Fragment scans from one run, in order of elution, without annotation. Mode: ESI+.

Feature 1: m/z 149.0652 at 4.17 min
77.0422|302,
95.0528|120,
105.0379|999,
106.0405|122,
149.0653|193

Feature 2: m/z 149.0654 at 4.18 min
77.0420|356,
95.0526|132,
105.0383|999,
106.0419|100,
149.0651|153

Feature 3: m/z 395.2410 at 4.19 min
89.0634|999,
105.0383|109,
110.0735|103,
120.0833|82,
124.0863|92,
130.0696|118,
133.0905|654,
144.0815|149,
160.9981|144,
166.0930|98,
177.1173|219,
180.1116|137,
191.1618|71,
205.0535|115,
205.0856|79,
208.1049|87,
215.0266|74,
225.0787|96,
229.1289|83,
233.0910|144,
237.1207|76,
267.0649|103,
269.1376|76,
273.1336|310,
285.0779|110,
347.1846|94,
393.2265|143,
393.2547|159

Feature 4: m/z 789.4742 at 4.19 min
146.0874|10,
166.0958|7,
171.0717|5,
180.1075|10,
181.1141|5,
183.1560|6,
199.0672|8,
199.1192|5,
209.0947|6,
270.1077|7,
288.1153|8,
303.1816|8,
343.1775|6,
415.1948|16,
416.1847|9,
433.1984|40,
457.2048|7,
471.2247|7,
475.2101|8,
787.3958|5,
787.4651|9,
789.4752|999

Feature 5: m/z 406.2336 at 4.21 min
86.0993|105,
93.0748|123,
97.0690|102,
124.0826|102,
126.0948|117,
136.0804|125,
143.0942|116,
156.0815|200,
166.0943|208,
180.1140|101,
187.1186|151,
204.1203|122,
206.1293|130,
222.1521|102,
223.1033|114,
233.0876|999,
234.0912|244,
237.1141|127,
259.0975|104,
277.1081|138,
290.1898|114,
293.1480|102,
351.2133|139,
355.2630|106,
361.1423|104,
371.2379|102,
403.7285|188,
406.2320|911

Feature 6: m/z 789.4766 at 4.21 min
84.0832|34,
146.0880|34,
153.0610|24,
180.1115|28,
182.0840|30,
199.0692|94,
209.0928|32,
233.1267|27,
255.1262|38,
270.1056|52,
288.1201|63,
289.1292|36,
328.2062|27,
343.1805|24,
387.1955|25,
401.2119|24,
403.2033|26,
415.1868|98,
416.1971|37,
433.1984|323,
434.1959|65,
458.1953|23,
471.1514|27,
475.2115|24,
501.2457|27,
786.3856|26,
787.4666|24,
789.4747|999

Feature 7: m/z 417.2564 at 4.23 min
87.0490|74,
89.0641|999,
123.0470|185,
133.0909|837,
134.0931|125,
137.0647|81,
144.0822|156,
166.0952|104,
167.0774|104,
177.1186|526,
178.1259|76,
180.1107|187,
181.1151|79,
188.1091|83,
206.1223|74,
209.0876|141,
220.1426|150,
221.1450|157,
233.0886|473,
234.0913|75,
255.1291|103,
259.1264|79,
287.1633|80,
293.1621|162,
294.1654|104,
347.2175|217,
375.2189|85,
391.2163|82

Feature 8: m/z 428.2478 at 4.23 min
84.0843|10,
86.1007|11,
89.0639|40,
110.0765|11,
120.0859|12,
123.0478|14,
133.0920|39,
144.0840|14,
177.1180|19,
180.1110|16,
189.0515|14,
209.0861|15,
218.1054|16,
221.1470|12,
233.0820|41,
251.0935|16,
277.1071|36,
297.1429|10,
301.1320|35,
302.1314|11,
303.1420|10,
321.1319|15,
403.2235|15,
425.2411|53,
425.7398|74,
426.2383|27,
426.2948|11,
428.2475|999

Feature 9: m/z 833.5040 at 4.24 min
89.0644|8,
123.0459|9,
128.0750|7,
146.0859|11,
197.0866|6,
199.0654|7,
217.1255|6,
242.1126|10,
243.1427|6,
270.1077|9,
288.1206|20,
303.1803|5,
415.1889|15,
433.2007|42,
455.2512|8,
475.2139|7,
830.4642|6,
830.5466|7,
831.4774|8,
833.5052|999

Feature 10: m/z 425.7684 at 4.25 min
89.0642|939,
105.0383|348,
131.0735|320,
132.1075|380,
133.0919|693,
144.0852|342,
166.0949|405,
175.0876|354,
180.1101|945,
189.0534|322,
207.0638|357,
209.0872|551,
221.1536|362,
233.0810|999,
237.1184|405,
251.0925|528,
255.0832|322,
255.1283|320,
262.1360|388,
265.1122|442,
267.0961|448,
267.1305|436,
301.1273|699,
302.1424|345,
303.1279|345,
391.1895|331,
423.2126|565,
423.2480|844

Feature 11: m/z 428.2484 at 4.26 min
89.0654|125,
110.0772|61,
120.0877|54,
124.0834|49,
179.0787|52,
180.1077|117,
187.1186|53,
207.1136|60,
209.0861|116,
211.0940|60,
215.1375|55,
221.1210|49,
223.1062|100,
233.0825|67,
237.1218|69,
251.1402|65,
277.1164|56,
295.1333|49,
301.1320|811,
302.1365|132,
303.1913|60,
403.2245|50,
408.2831|51,
425.2415|144,
425.3506|51,
425.7433|86,
426.2462|69,
428.2480|999

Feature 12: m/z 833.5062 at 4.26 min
146.0846|24,
197.1354|29,
199.0644|41,
242.1113|32,
260.1224|27,
270.1070|28,
284.1688|24,
288.1227|81,
301.1618|25,
311.2265|27,
314.1609|25,
349.1942|23,
397.1805|35,
415.1945|57,
427.2089|26,
433.1991|279,
434.2006|30,
457.2083|31,
470.2508|25,
473.2458|38,
475.2099|56,
545.3351|24,
581.3254|23,
589.3170|24,
593.3683|22,
644.4073|34,
831.4003|24,
833.5055|999

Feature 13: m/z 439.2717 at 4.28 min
73.0326|59,
87.0481|178,
89.0645|963,
90.0682|62,
102.0738|122,
120.0869|63,
124.0866|111,
131.0753|67,
133.0921|999,
144.0824|145,
166.0938|68,
177.1197|535,
178.1220|80,
180.1102|140,
199.1003|57,
209.0855|67,
221.1500|96,
233.0895|140,
261.1426|70,
267.1333|155,
301.1072|117,
305.1712|62,
331.1839|68,
349.2002|52,
375.2142|58,
391.2047|59,
435.2384|56,
437.2551|229

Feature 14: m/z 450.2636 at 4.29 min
89.0635|37,
123.0874|9,
124.0813|11,
131.0744|6,
133.0914|49,
144.0825|18,
156.0848|15,
166.0963|12,
177.1195|17,
180.1107|22,
196.0951|8,
207.0609|12,
218.1083|22,
221.1495|10,
233.0858|20,
237.1182|6,
240.1207|10,
251.0935|10,
262.1348|13,
267.1326|17,
271.1485|9,
277.1133|18,
321.1351|10,
425.2393|13,
447.2546|95,
447.7540|67,
448.2571|19,
450.2631|999

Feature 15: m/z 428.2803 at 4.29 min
73.0329|238,
80.0579|99,
87.0477|94,
89.0637|999,
102.0725|192,
111.0799|111,
124.0859|94,
133.0923|751,
166.0931|110,
177.1197|229,
179.0765|112,
180.1102|201,
181.0902|96,
209.0879|124,
221.1451|85,
233.0832|102,
255.1342|84,
265.1176|98,
267.1340|143,
269.1467|78,
283.0949|84,
283.1203|113,
286.1400|73,
301.1311|363,
302.1385|94,
303.1066|79,
425.2879|79,
426.2322|71

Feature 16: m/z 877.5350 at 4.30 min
132.1100|6,
133.0900|13,
146.0836|7,
166.0941|10,
180.1081|6,
199.0687|13,
209.0947|9,
260.1245|8,
267.1296|8,
270.1099|8,
288.1206|28,
303.1865|10,
355.1801|6,
395.2189|5,
397.1818|9,
403.2107|7,
415.1830|13,
416.2006|9,
430.2570|6,
433.2012|46,
434.2003|19,
457.2031|9,
475.2122|8,
476.2057|7,
505.2464|6,
563.2986|6,
875.5114|9,
877.5367|999

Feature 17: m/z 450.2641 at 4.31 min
89.0630|67,
109.0698|35,
110.0774|39,
120.0871|38,
125.0657|39,
131.0093|39,
133.0906|148,
156.0828|52,
166.0936|35,
180.1117|72,
196.0971|38,
206.0915|41,
209.0882|40,
218.1247|43,
233.0921|86,
237.1185|51,
251.1394|55,
265.1180|45,
267.1345|47,
277.1133|45,
295.1635|35,
323.1463|42,
323.1792|44,
326.1350|54,
375.1450|35,
447.2549|65,
447.7595|39,
450.2646|999

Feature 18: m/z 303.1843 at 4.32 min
96.0854|44,
120.0873|116,
121.0949|53,
124.0815|261,
138.0980|98,
162.0986|52,
180.1102|999,
181.1138|90

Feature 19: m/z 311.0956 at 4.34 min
92.0542|185,
108.0497|388,
127.0566|41,
141.0600|46,
154.0685|115,
155.0761|69,
156.0188|362,
156.0843|999,
157.0868|61,
173.0667|95,
218.0331|93,
230.0909|48,
245.1150|119,
311.0956|155

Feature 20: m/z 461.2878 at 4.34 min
84.0853|114,
87.0488|148,
89.0645|898,
90.0697|87,
102.0725|170,
110.0774|122,
124.0844|77,
130.0944|136,
131.0765|97,
133.0921|999,
134.0973|60,
135.1120|65,
144.0830|303,
166.0972|180,
175.1069|62,
177.1198|633,
178.1236|98,
180.1097|183,
181.0912|64,
199.1060|80,
221.1507|100,
303.1557|60,
317.1650|65,
331.1873|105,
375.2109|58,
391.2167|75,
391.2486|169,
402.2929|58

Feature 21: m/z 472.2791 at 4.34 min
89.0632|13,
110.0766|20,
123.0466|12,
133.0922|52,
144.0834|23,
156.0841|20,
166.0956|20,
177.1203|20,
180.1085|13,
181.0911|13,
192.1104|34,
209.0865|21,
233.0830|15,
267.1330|10,
285.1724|14,
286.1771|29,
325.1774|15,
331.1443|16,
344.1880|85,
345.1931|134,
346.1933|31,
447.2570|13,
469.2722|70,
469.3305|32,
469.7726|40,
470.2697|27,
470.3414|27,
472.2787|999

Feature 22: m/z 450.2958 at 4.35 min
73.0334|363,
73.0698|75,
80.0572|156,
84.0860|73,
87.0472|77,
89.0651|868,
90.0688|104,
102.0737|526,
109.0690|88,
110.0775|115,
123.0864|72,
124.0865|340,
126.0974|68,
133.0920|999,
134.0974|88,
151.1200|95,
156.0845|112,
159.1058|165,
167.1158|87,
177.1198|148,
180.1118|140,
191.0757|89,
209.0871|70,
235.0815|78,
279.1361|79,
308.1317|99,
349.1845|72,
448.2986|172

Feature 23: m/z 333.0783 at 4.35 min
137.0685|43,
138.0983|46,
149.0657|53,
157.0254|44,
164.1163|51,
166.0922|87,
179.1260|74,
192.1102|50,
207.1208|53,
208.1328|41,
213.0779|44,
213.1143|45,
214.1299|82,
227.1291|60,
228.0990|54,
229.1045|51,
229.1447|294,
241.1082|79,
241.1413|48,
242.1162|70,
243.1229|99,
253.0973|42,
257.1412|999,
258.1456|121,
285.1356|113,
303.1473|121,
331.2240|69,
333.0768|312

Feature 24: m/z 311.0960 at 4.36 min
92.0545|187,
108.0500|386,
141.0600|44,
154.0688|107,
155.0759|61,
156.0190|350,
156.0844|999,
157.0872|60,
173.0666|84,
218.0336|82,
230.0906|43,
245.1154|96,
311.0959|140

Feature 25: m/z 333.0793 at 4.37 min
109.0704|56,
137.0655|49,
138.0982|85,
145.0264|52,
165.1112|64,
166.0966|52,
180.1101|137,
189.0545|56,
189.1103|56,
191.1284|86,
207.1248|58,
208.1304|55,
210.1236|115,
212.1183|111,
215.0952|50,
215.1316|87,
228.1040|62,
229.1451|294,
240.1148|71,
242.1162|132,
243.1246|261,
257.1411|999,
258.1463|113,
285.1376|485,
286.1397|54,
290.2254|49,
303.1497|58,
331.2277|50

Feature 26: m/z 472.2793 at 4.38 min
73.0328|235,
80.0599|129,
87.0480|94,
89.0642|999,
90.0667|63,
102.0724|314,
110.0764|410,
111.0795|164,
124.0872|224,
133.0923|947,
146.1009|76,
156.0850|592,
157.0863|294,
158.0898|62,
177.1214|247,
180.1118|137,
181.0916|63,
209.0889|68,
267.1312|56,
286.1770|61,
343.1846|64,
344.1902|394,
345.1931|646,
346.1947|185,
469.2715|160,
469.3331|318,
470.3420|122,
472.2783|684

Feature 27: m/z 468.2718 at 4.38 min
89.0649|70,
102.0729|42,
110.0769|610,
111.0799|44,
133.0924|78,
156.0845|980,
157.0871|82,
271.1590|47,
285.1735|110,
343.1823|156,
344.1895|999,
345.1935|250,
422.3185|46,
448.3019|64,
466.3135|146,
468.2714|109

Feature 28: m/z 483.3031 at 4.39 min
73.0325|44,
87.0483|95,
89.0644|846,
90.0686|65,
102.0735|52,
110.0775|115,
122.0678|57,
124.0855|120,
133.0929|999,
134.0974|64,
138.0981|153,
144.0835|161,
156.0852|88,
166.0994|112,
168.0732|95,
177.1211|495,
178.1268|70,
180.1121|79,
182.0901|78,
199.1059|54,
221.1475|152,
345.1649|207,
349.1573|149,
375.2170|62,
419.2474|46,
438.3174|44,
463.2680|46,
481.2870|111

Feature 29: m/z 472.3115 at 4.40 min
73.0331|122,
80.0578|95,
89.0650|499,
102.0733|183,
110.0766|489,
111.0803|128,
123.0476|196,
124.0854|172,
133.0928|651,
134.0942|108,
156.0849|596,
157.0867|220,
177.1206|222,
192.1101|123,
209.0858|90,
251.1399|114,
267.1358|162,
285.1732|185,
286.1786|224,
343.1821|90,
344.1887|533,
345.1940|999,
346.1948|121,
405.2227|144,
423.3259|119,
469.2702|117,
469.3317|486,
470.3433|440

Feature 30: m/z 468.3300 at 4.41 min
110.0771|495,
111.0804|46,
156.0848|604,
271.1585|53,
285.1744|225,
286.1776|45,
343.1820|185,
344.1900|992,
345.1956|322,
402.2960|49,
420.3082|46,
422.3241|250,
423.3254|79,
424.3367|47,
448.3048|54,
466.3118|126,
468.3296|999

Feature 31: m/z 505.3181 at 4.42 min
80.0592|54,
87.0486|44,
89.0650|681,
90.0680|52,
102.0743|62,
123.0479|47,
124.0862|49,
131.0776|55,
133.0932|999,
134.0963|53,
144.0845|280,
166.0984|117,
177.1219|536,
178.1248|45,
180.1110|99,
221.1495|155,
243.1355|47,
287.1585|40,
331.1922|59,
435.2439|46,
435.2803|64,
479.2715|66

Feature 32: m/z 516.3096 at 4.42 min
89.0649|20,
133.0927|25,
144.0850|14,
166.0982|7,
177.1217|15,
513.3018|34,
513.8035|25,
514.3002|10,
516.3096|999

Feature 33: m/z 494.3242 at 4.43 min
73.0329|162,
80.0595|179,
87.0491|118,
89.0648|857,
102.0729|400,
115.0822|40,
124.0872|215,
133.0931|999,
146.1014|90,
155.1065|67,
156.0854|43,
177.1221|252,
180.1104|58,
368.1828|64,
491.2885|47

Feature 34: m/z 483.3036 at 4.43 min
89.0650|177,
110.0767|621,
131.0789|106,
133.0925|390,
138.0637|109,
138.0984|124,
144.0837|150,
156.0849|999,
157.0892|179,
157.1299|159,
168.0734|190,
177.1208|185,
180.1096|212,
181.0969|107,
182.0909|175,
197.0897|128,
210.1383|701,
211.1063|135,
223.1053|188,
267.1322|197,
295.1685|140,
297.1485|140,
345.1625|486,
349.1570|238,
359.2031|130,
438.3188|342,
468.3333|106,
481.2820|256

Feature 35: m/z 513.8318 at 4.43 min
89.0646|686,
131.0779|72,
133.0929|999,
134.0965|99,
144.0839|261,
166.0984|197,
177.1218|476,
180.1108|151,
188.1141|113,
196.0977|64,
209.0887|75,
218.1109|118,
221.1512|156,
233.0819|71,
251.0945|80,
262.1402|65,
265.1798|69,
267.1351|77,
277.1104|113,
365.1688|94,
491.2893|121,
511.3490|68

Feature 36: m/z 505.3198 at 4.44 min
87.0492|96,
89.0651|949,
90.0690|40,
102.0731|118,
120.0875|41,
123.0503|58,
123.0862|43,
124.0858|88,
131.0788|53,
133.0935|999,
134.0962|44,
144.0848|283,
166.0980|125,
177.1218|585,
178.1257|103,
180.1116|88,
188.1165|41,
199.1032|57,
221.1514|171,
375.2220|63,
391.2164|42,
435.2802|125

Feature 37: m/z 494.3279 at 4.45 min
73.0337|207,
80.0589|215,
87.0491|204,
89.0653|793,
90.0690|123,
102.0735|333,
115.0807|114,
124.0865|244,
131.0784|91,
133.0939|999,
134.0964|142,
137.0655|135,
139.0133|73,
148.0815|70,
164.0788|105,
177.1216|341,
180.1129|145,
181.0966|68,
206.0924|128,
223.1115|75,
253.1256|80,
267.1345|70,
294.1541|85,
321.1496|75,
327.1559|96,
368.1796|220,
491.2934|70,
491.3465|74

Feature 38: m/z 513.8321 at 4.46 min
73.0332|105,
80.0596|102,
87.0485|101,
89.0652|598,
102.0733|268,
115.0811|48,
124.0873|303,
131.0773|50,
133.0928|999,
134.0981|49,
144.0844|96,
146.1019|151,
155.1082|70,
166.0977|74,
177.1211|430,
180.1117|101,
197.0901|43,
221.1476|57,
237.1224|47,
267.1339|62,
309.1468|44,
325.1820|60,
491.2863|50,
511.2811|47

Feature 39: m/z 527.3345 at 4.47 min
87.0488|72,
89.0650|844,
102.0734|60,
124.0881|64,
131.0778|44,
133.0935|999,
134.0965|74,
144.0850|298,
166.0987|111,
177.1222|531,
178.1250|42,
188.1136|47,
221.1509|165,
287.1634|55,
419.2490|46,
479.2736|45,
525.3169|54

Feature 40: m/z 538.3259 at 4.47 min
89.0652|19,
133.0933|25,
144.0848|13,
166.0998|8,
177.1221|14,
535.3168|31,
535.8198|24,
536.3183|12,
538.3258|999

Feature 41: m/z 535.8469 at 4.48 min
87.0490|58,
89.0650|647,
131.0769|67,
133.0939|999,
134.0966|77,
144.0847|481,
166.0990|246,
177.1221|616,
178.1242|61,
188.1130|106,
218.1113|68,
221.1514|204,
262.1384|58,
277.1108|89,
507.3111|65,
513.3007|86,
513.8050|66,
525.3177|55

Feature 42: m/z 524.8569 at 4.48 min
87.0498|80,
89.0651|862,
102.0734|41,
124.0879|68,
131.0768|70,
133.0933|999,
134.0963|48,
144.0845|270,
166.0978|101,
177.1223|508,
178.1262|40,
180.1127|112,
188.1129|41,
221.1511|144,
331.1884|41,
340.1595|60,
435.2429|61,
507.3044|46,
522.2915|44,
523.2972|75

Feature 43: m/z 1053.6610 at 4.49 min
133.0948|6,
135.0844|6,
159.1011|12,
288.1291|6,
291.1839|5,
303.1879|14,
354.1784|6,
412.6599|5,
433.2092|7,
513.2283|5,
622.0594|6,
831.4595|5,
1051.6078|6,
1053.6610|999

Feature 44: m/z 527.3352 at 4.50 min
80.0592|57,
87.0493|67,
89.0654|709,
131.0784|54,
133.0934|999,
144.0853|274,
166.0994|137,
175.1072|42,
177.1229|454,
178.1237|70,
180.1120|168,
181.1174|63,
209.0910|50,
221.1507|139,
281.1553|42,
340.1603|49,
419.2490|59,
463.2784|46,
479.2722|40,
525.3209|70

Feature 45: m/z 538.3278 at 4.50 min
73.0333|38,
80.0594|49,
87.0493|42,
89.0653|255,
102.0736|97,
124.0875|98,
131.0778|17,
133.0936|372,
134.0974|25,
146.1018|30,
155.1081|40,
177.1222|146,
221.1510|16,
535.3205|36,
535.8215|29,
538.3265|999

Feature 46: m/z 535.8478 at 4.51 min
73.0335|106,
80.0599|168,
87.0492|141,
89.0654|818,
102.0739|340,
111.0797|52,
124.0877|265,
131.0773|46,
133.0935|999,
146.1026|51,
155.1082|95,
177.1224|330,
221.1523|44

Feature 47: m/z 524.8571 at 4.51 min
89.0655|649,
123.0462|77,
124.0884|163,
131.0760|87,
133.0938|999,
134.0997|61,
137.0683|63,
144.0844|242,
166.1011|161,
175.1065|95,
177.1219|525,
180.1117|415,
188.1306|63,
221.1507|119,
223.1082|77,
255.1324|66,
267.1330|165,
277.1190|61,
281.1527|149,
295.1641|64,
349.2121|62,
435.2391|81,
450.2619|67,
481.2837|105,
521.2895|65,
522.2955|72,
523.2889|65,
523.3511|84

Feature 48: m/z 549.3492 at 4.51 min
87.0493|47,
89.0654|672,
90.0686|42,
102.0738|63,
124.0876|42,
131.0780|54,
133.0936|999,
134.0972|62,
144.0854|323,
166.0995|158,
175.1069|43,
177.1223|556,
178.1266|53,
188.1135|75,
221.1515|152,
435.2465|43

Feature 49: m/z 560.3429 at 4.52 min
89.0658|21,
133.0943|25,
144.0854|10,
166.0994|7,
177.1232|15,
557.3331|26,
557.8353|15,
558.3365|9,
560.3428|999

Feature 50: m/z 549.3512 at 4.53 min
80.0602|42,
87.0502|56,
89.0656|654,
90.0690|50,
102.0745|54,
124.0881|54,
131.0782|55,
133.0940|999,
134.0973|79,
144.0857|329,
166.1005|147,
177.1230|565,
178.1268|45,
188.1142|56,
199.1060|48,
221.1525|133,
265.1816|41,
331.1935|45,
435.2467|47,
479.3087|41,
523.3014|53

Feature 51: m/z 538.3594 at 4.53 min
73.0341|133,
80.0599|158,
87.0497|138,
89.0656|871,
90.0685|60,
102.0743|313,
111.0798|64,
124.0881|315,
131.0784|60,
133.0945|999,
134.0973|112,
146.1030|92,
155.1092|104,
175.1066|47,
177.1234|301,
178.1261|55,
221.1502|45

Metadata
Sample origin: Homo sapiens
Acquired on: maXis
Extract: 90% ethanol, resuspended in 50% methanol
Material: feces (swab extract)
Method: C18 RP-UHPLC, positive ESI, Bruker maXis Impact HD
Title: feeding study
Keywords: human, fecal, swab wash test
MassIVE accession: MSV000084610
